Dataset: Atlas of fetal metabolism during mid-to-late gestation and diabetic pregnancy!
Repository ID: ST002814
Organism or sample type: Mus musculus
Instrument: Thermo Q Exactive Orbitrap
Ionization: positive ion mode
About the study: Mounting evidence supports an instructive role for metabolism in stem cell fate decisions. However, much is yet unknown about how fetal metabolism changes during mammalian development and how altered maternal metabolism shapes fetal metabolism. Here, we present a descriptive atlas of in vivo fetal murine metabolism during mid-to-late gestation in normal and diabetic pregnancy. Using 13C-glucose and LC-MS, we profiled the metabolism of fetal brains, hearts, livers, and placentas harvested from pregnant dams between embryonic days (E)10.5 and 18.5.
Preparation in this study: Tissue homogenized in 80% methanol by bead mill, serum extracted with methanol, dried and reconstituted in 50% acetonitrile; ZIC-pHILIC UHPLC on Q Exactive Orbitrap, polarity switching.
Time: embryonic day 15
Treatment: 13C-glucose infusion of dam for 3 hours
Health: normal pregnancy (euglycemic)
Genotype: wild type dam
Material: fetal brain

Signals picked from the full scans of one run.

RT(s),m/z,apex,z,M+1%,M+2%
251,167.037,1.3e4,-,-,-
254,302.123,1.9e5,1,11,-
254,158.081,8.4e4,-,-,-
254,119.070,5.9e4,-,-,-
254,176.091,5.2e4,-,-,-
254,269.073,4.4e4,-,-,-
254,480.160,3.9e4,-,-,-
254,254.139,3.4e4,-,-,-
254,247.091,2.8e4,-,-,-
254,258.080,2.8e4,-,-,-
257,240.108,1.5e5,-,-,-
257,601.331,3.9e4,-,-,-
257,137.026,3.6e4,-,-,-
257,255.133,2.6e4,-,-,-
257,275.159,2.4e4,-,-,-
257,186.087,1.8e4,-,-,-
260,212.128,9.7e4,-,-,-
260,148.096,8.9e4,-,-,-
260,213.094,8.2e4,-,-,-
260,168.076,8.0e4,-,-,-
260,212.081,4.9e4,-,-,-
260,268.174,4.6e4,-,-,-
260,231.107,4.1e4,-,-,-
260,200.127,3.9e4,-,-,-
260,138.042,3.7e4,-,-,-
260,298.185,3.4e4,-,-,-
260,128.070,3.3e4,-,-,-
260,85.027,3.0e4,-,-,-
260,132.222,2.9e4,-,-,-
260,253.128,2.6e4,-,-,-
260,438.195,2.4e4,-,-,-
260,387.151,2.0e4,-,-,-
260,145.099,1.7e4,-,-,-
264,175.001,7.6e4,-,-,-
264,267.133,5.6e4,-,-,-
264,176.065,4.8e4,-,-,-
264,195.087,4.7e4,-,-,-
264,129.102,4.3e4,-,-,-
264,350.143,3.8e4,-,-,-
264,307.150,3.6e4,-,-,-
264,326.180,2.9e4,-,-,-
264,295.065,2.9e4,-,-,-
264,233.112,2.5e4,-,-,-
264,196.080,2.5e4,-,-,-
264,252.047,2.3e4,-,-,-
267,217.067,1.8e5,-,-,-
267,222.107,1.8e5,1,14,-
267,133.099,1.7e5,-,-,-
267,231.073,1.6e5,-,-,-
267,192.065,1.3e5,-,-,-
267,200.237,1.2e5,1,18,-
267,204.147,7.3e4,-,-,-
267,307.092,6.9e4,-,-,-
267,173.128,6.6e4,-,-,-
267,416.204,5.1e4,-,-,-
267,409.066,4.7e4,-,-,-
267,212.073,4.6e4,-,-,-
267,345.129,4.5e4,-,-,-
267,197.980,4.0e4,-,-,-
267,136.075,4.0e4,-,-,-
267,161.092,3.9e4,-,-,-
267,285.110,3.5e4,-,-,-
267,353.201,3.4e4,-,-,-
267,212.115,3.4e4,-,-,-
267,206.107,2.6e4,-,-,-
267,162.053,2.5e4,-,-,-
267,122.081,2.5e4,-,-,-
267,241.111,2.0e4,-,-,-
270,130.050,1.8e5,-,-,-
270,350.190,1.6e5,1,33,20
270,165.086,1.1e5,-,-,-
270,116.070,1.0e5,-,-,-
270,184.057,9.4e4,-,-,-
270,420.178,8.4e4,-,-,-
270,373.162,7.6e4,-,-,-
270,413.139,5.9e4,-,-,-
270,244.088,5.7e4,-,-,-
270,257.052,5.1e4,-,-,-
270,175.998,4.3e4,-,-,-
270,394.188,2.6e4,-,-,-
270,302.206,1.8e4,-,-,-
270,422.182,1.6e4,-,-,-
273,205.120,1.9e5,-,-,-
273,204.104,1.8e5,-,-,-
273,85.028,1.7e5,-,-,-
273,204.142,1.5e5,-,-,-
273,145.049,1.2e5,-,-,-
273,76.076,1.0e5,-,-,-
273,200.175,9.9e4,-,-,-
273,206.138,8.9e4,-,-,-
273,204.098,8.6e4,-,-,-
273,198.087,6.7e4,-,-,-
273,100.111,4.9e4,-,-,-
273,387.085,4.7e4,-,-,-
273,203.890,4.3e4,-,-,-
273,322.159,3.8e4,-,-,-
273,321.040,3.2e4,-,-,-
273,206.147,3.0e4,-,-,-
273,452.166,2.9e4,-,-,-
273,300.119,2.8e4,-,-,-
273,416.258,2.7e4,-,-,-
273,95.061,1.7e4,-,-,-
276,187.107,1.4e5,-,-,-
276,132.095,1.2e5,-,-,-
276,102.066,1.1e5,-,-,-
276,132.110,9.1e4,-,-,-
276,514.310,8.4e4,-,-,-
276,342.310,8.0e4,-,-,-
276,132.090,7.7e4,-,-,-
276,102.091,5.3e4,-,-,-
276,190.082,5.0e4,-,-,-
276,413.372,4.4e4,-,-,-
276,263.195,3.9e4,-,-,-
276,131.980,3.3e4,-,-,-
276,133.079,2.7e4,-,-,-
280,132.143,2.0e5,-,-,-
280,204.162,1.6e5,-,-,-
280,132.120,1.4e5,-,-,-
280,132.122,1.2e5,-,-,-
280,204.083,1.2e5,-,-,-
280,202.118,8.3e4,-,-,-
280,261.120,5.7e4,-,-,-
280,122.069,4.9e4,-,-,-
280,444.268,3.6e4,-,-,-
280,210.078,3.1e4,-,-,-
280,121.057,3.0e4,-,-,-
280,152.070,2.4e4,-,-,-
280,121.036,2.3e4,-,-,-
280,141.113,2.0e4,-,-,-
283,186.112,1.4e5,-,-,-
283,204.107,1.1e5,-,-,-
283,204.355,3.2e4,-,-,-
283,131.053,2.1e4,-,-,-
283,75.031,1.6e4,-,-,-
286,204.043,2.0e5,1,17,-
286,286.096,1.7e5,-,-,-
286,150.051,1.5e5,-,-,-
286,211.068,1.3e5,-,-,-
286,320.180,1.1e5,-,-,-
286,150.047,6.6e4,-,-,-
286,164.091,6.4e4,-,-,-
286,321.200,5.9e4,-,-,-
286,368.147,3.8e4,-,-,-
286,227.042,2.8e4,-,-,-
286,155.044,2.6e4,-,-,-
286,207.124,2.6e4,-,-,-
286,227.113,2.5e4,-,-,-
286,366.210,2.3e4,-,-,-
286,132.078,2.2e4,-,-,-
289,150.053,1.9e5,-,-,-
289,132.060,1.9e5,-,-,-
289,118.080,1.8e5,-,-,-
289,193.094,1.8e5,-,-,-
289,150.077,1.8e5,-,-,-
289,204.198,1.7e5,-,-,-
289,150.037,1.6e5,-,-,-
289,150.008,1.5e5,-,-,-
289,217.117,8.7e4,-,-,-
289,209.068,8.2e4,-,-,-
289,132.123,7.7e4,-,-,-
289,338.136,6.9e4,-,-,-
289,194.022,6.3e4,-,-,-
289,532.265,4.1e4,-,-,-
289,420.196,3.6e4,-,-,-
289,446.068,3.4e4,-,-,-
289,119.103,2.5e4,-,-,-
289,81.045,1.7e4,-,-,-
292,151.057,1.7e5,-,-,-
292,291.069,1.6e5,-,-,-
292,392.146,4.2e4,-,-,-
292,172.040,4.1e4,-,-,-
292,418.137,3.7e4,-,-,-
292,400.181,3.2e4,-,-,-
292,166.053,3.1e4,-,-,-
292,288.190,2.9e4,-,-,-
292,257.073,2.8e4,-,-,-
292,74.024,2.8e4,-,-,-
292,106.049,2.2e4,-,-,-
295,118.069,2.0e5,1,14,-
295,150.064,1.6e5,-,-,-
295,235.164,1.6e5,-,-,-
295,445.163,1.2e5,-,-,-
295,118.093,1.2e5,-,-,-
295,144.080,1.0e5,-,-,-
295,150.010,8.5e4,-,-,-
295,307.042,7.1e4,-,-,-
295,176.139,7.1e4,-,-,-
295,151.055,6.8e4,-,-,-
295,388.188,6.8e4,-,-,-
295,102.055,5.7e4,-,-,-
295,224.185,2.6e4,-,-,-
295,201.086,2.6e4,-,-,-
298,150.039,1.4e5,-,-,-
298,132.086,1.3e5,-,-,-
298,118.096,1.3e5,-,-,-
298,119.016,1.2e5,-,-,-
298,204.092,1.1e5,-,-,-
298,132.081,1.1e5,-,-,-
298,150.032,6.8e4,-,-,-
298,150.071,4.1e4,-,-,-
298,341.134,4.0e4,-,-,-
298,172.060,3.7e4,-,-,-
298,336.175,2.8e4,-,-,-
298,438.164,2.3e4,-,-,-
302,118.077,1.3e5,-,-,-
302,118.065,9.8e4,-,-,-
302,423.181,8.8e4,-,-,-
302,136.042,7.7e4,-,-,-
302,118.105,7.2e4,-,-,-
302,431.167,6.0e4,-,-,-
302,249.060,5.7e4,-,-,-
302,354.146,3.6e4,-,-,-
302,106.050,3.0e4,-,-,-
302,329.003,3.0e4,-,-,-
302,188.001,2.3e4,-,-,-
302,336.191,2.2e4,-,-,-
302,310.175,1.9e4,-,-,-
302,117.056,1.5e4,-,-,-
305,473.176,1.2e5,1,20,-
305,118.095,1.2e5,-,-,-
305,118.078,1.1e5,-,-,-
305,159.091,1.0e5,-,-,-
305,147.076,8.6e4,-,-,-
305,170.059,8.3e4,-,-,-
305,150.109,7.1e4,-,-,-
305,375.201,7.0e4,-,-,-
305,176.128,5.8e4,-,-,-
305,308.159,4.7e4,-,-,-
305,182.048,4.0e4,-,-,-
305,168.068,3.5e4,-,-,-
305,129.066,3.5e4,-,-,-
305,168.123,1.9e4,-,-,-
305,806.564,1.9e4,-,-,-
308,205.081,1.4e5,-,-,-
308,192.159,1.1e5,-,-,-
308,205.086,7.0e4,-,-,-
308,138.036,5.5e4,-,-,-
308,139.049,4.4e4,-,-,-
308,443.227,3.4e4,-,-,-
308,191.054,3.3e4,-,-,-
308,257.123,3.2e4,-,-,-
308,130.064,3.1e4,-,-,-
308,235.117,2.7e4,-,-,-
308,191.110,2.3e4,-,-,-
308,186.123,2.1e4,-,-,-
308,299.304,2.1e4,-,-,-
308,188.139,1.9e4,-,-,-
308,188.098,1.8e4,-,-,-
308,138.043,1.8e4,-,-,-
311,350.102,1.2e5,-,-,-
311,184.071,1.0e5,-,-,-
311,146.081,9.0e4,-,-,-
311,111.055,5.3e4,-,-,-
311,138.060,5.2e4,-,-,-
311,199.063,4.5e4,-,-,-
311,138.059,3.9e4,-,-,-
311,456.102,3.9e4,-,-,-
311,406.180,3.6e4,-,-,-
311,205.017,3.1e4,-,-,-
311,186.148,2.0e4,-,-,-
314,434.120,1.8e5,1,14,-
314,245.160,1.5e5,1,13,-
314,332.145,1.5e5,-,-,-
314,261.143,1.1e5,-,-,-
314,152.047,1.0e5,-,-,-
314,218.078,8.4e4,-,-,-
314,423.077,7.7e4,-,-,-
314,327.007,4.4e4,-,-,-
314,239.007,4.1e4,-,-,-
314,301.010,3.3e4,-,-,-
314,445.059,3.1e4,-,-,-
314,371.156,2.5e4,-,-,-
314,274.175,2.3e4,-,-,-
314,171.137,2.3e4,-,-,-
314,135.066,1.9e4,-,-,-
314,656.145,1.6e4,-,-,-
314,244.190,1.6e4,-,-,-
317,304.114,9.5e4,-,-,-
317,138.049,5.4e4,-,-,-
317,192.050,4.6e4,-,-,-
317,295.128,4.6e4,-,-,-
317,245.015,4.5e4,-,-,-
317,197.058,4.0e4,-,-,-
317,401.095,3.3e4,-,-,-
317,138.011,3.2e4,-,-,-
317,325.159,2.4e4,-,-,-
317,232.117,2.2e4,-,-,-
317,122.081,2.2e4,-,-,-
317,227.069,2.2e4,-,-,-
317,150.112,1.9e4,-,-,-
317,168.065,1.8e4,-,-,-
317,176.037,1.6e4,-,-,-
320,455.179,1.4e5,1,17,26
320,359.183,5.3e4,-,-,-
320,444.136,3.4e4,-,-,-
320,448.180,3.0e4,-,-,-
320,244.117,2.5e4,-,-,-
320,429.243,2.5e4,-,-,-
320,238.127,2.0e4,-,-,-
320,104.082,1.5e4,-,-,-
323,487.176,2.0e5,1,20,-
323,224.112,1.6e5,1,8,-
323,222.096,1.5e5,1,8,-
323,214.098,1.5e5,1,11,-
323,212.086,1.2e5,-,-,-
323,212.111,1.0e5,-,-,-
323,197.053,8.6e4,-,-,-
323,158.044,7.4e4,-,-,-
323,217.154,4.6e4,-,-,-
323,212.137,3.9e4,-,-,-
323,278.133,3.8e4,-,-,-
323,266.122,3.2e4,-,-,-
323,380.190,3.1e4,-,-,-
323,216.029,2.7e4,-,-,-
323,186.075,2.2e4,-,-,-
323,104.059,1.9e4,-,-,-
323,468.242,1.6e4,-,-,-
323,159.065,1.5e4,-,-,-
323,268.084,1.4e4,-,-,-
323,281.112,1.2e4,-,-,-
326,217.067,2.0e5,1,14,-
326,212.084,1.4e5,-,-,-
326,266.074,1.2e5,-,-,-
326,212.127,1.2e5,-,-,-
326,292.149,9.9e4,1,20,-
326,312.164,5.5e4,-,-,-
326,238.073,5.4e4,-,-,-
326,203.102,4.7e4,-,-,-
326,218.113,4.1e4,-,-,-
326,127.050,3.9e4,-,-,-
326,182.102,3.0e4,-,-,-
326,177.086,2.8e4,-,-,-
326,282.047,2.5e4,-,-,-
326,193.133,2.3e4,-,-,-
326,141.113,2.2e4,-,-,-
326,435.206,1.7e4,-,-,-
330,356.216,1.7e5,-,-,-
330,204.086,1.0e5,-,-,-
330,212.130,9.7e4,-,-,-
330,330.130,8.5e4,-,-,-
330,212.063,8.5e4,-,-,-
330,339.175,4.8e4,-,-,-
330,334.174,4.2e4,-,-,-
330,212.053,3.4e4,-,-,-
330,164.073,3.0e4,-,-,-
330,142.086,2.6e4,-,-,-
330,196.080,2.3e4,-,-,-
330,288.202,1.7e4,-,-,-
330,152.037,1.6e4,-,-,-
330,187.057,1.6e4,-,-,-
333,373.170,1.1e5,1,16,-
333,130.071,9.4e4,-,-,-
333,304.149,6.8e4,-,-,-
333,378.131,6.7e4,-,-,-
333,283.031,4.3e4,-,-,-
333,500.295,3.2e4,-,-,-
333,351.174,2.8e4,-,-,-
333,200.121,2.5e4,-,-,-
333,196.063,2.3e4,-,-,-
333,428.154,2.0e4,-,-,-
333,172.036,2.0e4,-,-,-
333,176.139,2.0e4,-,-,-
333,74.097,2.0e4,-,-,-
333,143.106,1.6e4,-,-,-
333,97.991,1.6e4,-,-,-
333,233.041,1.5e4,-,-,-
336,194.102,1.1e5,-,-,-
336,118.051,1.1e5,-,-,-
336,118.094,1.0e5,-,-,-
336,118.053,1.0e5,-,-,-
336,300.190,9.6e4,-,-,-
336,244.110,8.5e4,-,-,-
336,478.145,7.5e4,-,-,-
336,118.102,7.0e4,-,-,-
336,368.216,6.6e4,-,-,-
336,212.011,6.5e4,-,-,-
336,118.104,6.3e4,-,-,-
336,244.079,6.1e4,-,-,-
336,245.076,5.2e4,-,-,-
336,352.170,3.7e4,-,-,-
336,364.170,3.5e4,-,-,-
336,196.096,3.4e4,-,-,-
336,162.050,3.4e4,-,-,-
336,155.010,3.1e4,-,-,-
336,384.177,2.5e4,-,-,-
336,400.113,1.6e4,-,-,-
336,149.117,1.3e4,-,-,-
339,130.069,1.4e5,-,-,-
339,130.081,1.3e5,-,-,-
339,130.091,1.2e5,-,-,-
339,130.125,1.2e5,-,-,-
339,70.065,8.6e4,-,-,-
339,281.134,6.5e4,-,-,-
339,216.122,5.4e4,-,-,-
339,212.081,5.3e4,-,-,-
339,171.089,4.1e4,-,-,-
339,212.179,3.7e4,-,-,-
339,235.092,3.3e4,-,-,-
339,174.050,3.0e4,-,-,-
339,188.091,1.6e4,-,-,-
